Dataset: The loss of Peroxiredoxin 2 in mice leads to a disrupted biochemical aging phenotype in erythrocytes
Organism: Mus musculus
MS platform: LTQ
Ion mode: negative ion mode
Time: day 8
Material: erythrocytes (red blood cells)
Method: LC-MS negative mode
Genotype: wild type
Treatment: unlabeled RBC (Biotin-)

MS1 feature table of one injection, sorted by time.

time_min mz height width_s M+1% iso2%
2.77 368.1 1.1e3 5 - -
2.78 252.6 2.2e3 6 - -
2.78 356.7 1.6e3 6 - -
2.78 330.5 1.4e3 26 - -
2.79 178.1 1.4e4 2 - -
2.79 459.6 1.2e3 3 - -
2.79 311.2 1.1e3 7 - -
2.79 156.3 1.4e3 8 - -
2.79 350.4 1.2e3 6 - -
2.80 191.1 4.7e3 2 - -
2.80 296.3 1.2e3 2 - -
2.81 418.4 1.9e3 3 - -
2.82 338.6 1.8e3 15 - -
2.82 378.9 1.4e3 4 - -
2.82 515.3 5.5e3 2 32 15
2.82 413.3 3.7e3 2 35 22
2.82 412.3 1.3e3 4 - -
2.82 329.2 1.2e3 4 - -
2.82 328.2 1.1e3 7 - -
2.83 228.2 2.3e3 9 - -
2.84 558.6 1.3e3 1 41 -
2.84 456.2 1.1e3 3 - -
2.85 298.3 1.2e3 3 - -
2.86 228.9 8.6e3 31 - -
2.86 303.1 1.6e3 6 - -
2.86 272.8 1.3e3 3 - -
2.86 429.3 1.2e3 2 - -
2.88 270.1 4.8e3 2 - -
2.88 821.0 2.0e3 3 41 -
2.89 245.9 1.4e4 2 27 -
2.89 258.4 1.4e4 3 - -
2.89 245.1 1.1e4 3 - -
2.89 421.1 8.3e3 3 30 -
2.89 284.3 7.0e3 3 - -
2.89 320.6 4.4e3 3 25 23
2.89 423.1 3.1e3 2 18 -
2.89 257.1 2.2e3 5 - -
2.89 332.0 2.1e3 2 - -
2.89 218.1 1.7e3 10 - -
2.89 263.1 1.7e3 3 - -
